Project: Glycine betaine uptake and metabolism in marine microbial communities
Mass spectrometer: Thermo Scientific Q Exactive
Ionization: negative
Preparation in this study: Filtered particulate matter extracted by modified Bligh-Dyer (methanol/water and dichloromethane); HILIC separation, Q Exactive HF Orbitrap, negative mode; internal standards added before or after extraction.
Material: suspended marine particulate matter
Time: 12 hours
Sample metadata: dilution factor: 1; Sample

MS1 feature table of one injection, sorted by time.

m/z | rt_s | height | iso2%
119.024 | 565 | 6.1e4 | -
91.965 | 565 | 6.0e4 | -
186.043 | 565 | 5.5e4 | -
127.942 | 565 | 5.0e4 | -
121.039 | 565 | 4.8e4 | -
161.082 | 565 | 4.8e4 | -
200.093 | 565 | 4.6e4 | -
195.043 | 565 | 4.2e4 | -
223.074 | 565 | 3.7e4 | -
598.492 | 565 | 3.1e4 | -
110.925 | 566 | 3.1e5 | -
301.982 | 566 | 1.3e5 | -
303.980 | 566 | 1.3e5 | -
108.919 | 566 | 1.1e5 | -
329.483 | 566 | 1.0e5 | -
299.985 | 566 | 7.9e4 | -
464.986 | 566 | 7.6e4 | -
114.919 | 566 | 6.6e4 | -
356.983 | 567 | 8.6e4 | -
135.044 | 567 | 4.6e4 | -
112.922 | 568 | 2.4e5 | -
160.841 | 568 | 1.9e5 | -
184.007 | 569 | 4.3e5 | -
126.902 | 569 | 1.4e5 | -
128.899 | 569 | 9.8e4 | -
152.995 | 569 | 8.1e4 | -
94.924 | 569 | 9.8e5 | -
111.926 | 569 | 4.8e4 | -
60.869 | 570 | 2.8e5 | -
60.983 | 571 | 6.1e5 | -
144.869 | 571 | 3.2e5 | -
94.924 | 572 | 9.9e5 | -
146.866 | 572 | 3.3e5 | -
92.959 | 572 | 1.8e5 | -
164.838 | 572 | 1.5e5 | -
97.972 | 572 | 1.5e5 | -
134.882 | 573 | 3.6e5 | -
286.912 | 573 | 2.0e5 | -
189.077 | 573 | 1.9e5 | -
144.056 | 573 | 1.9e5 | -
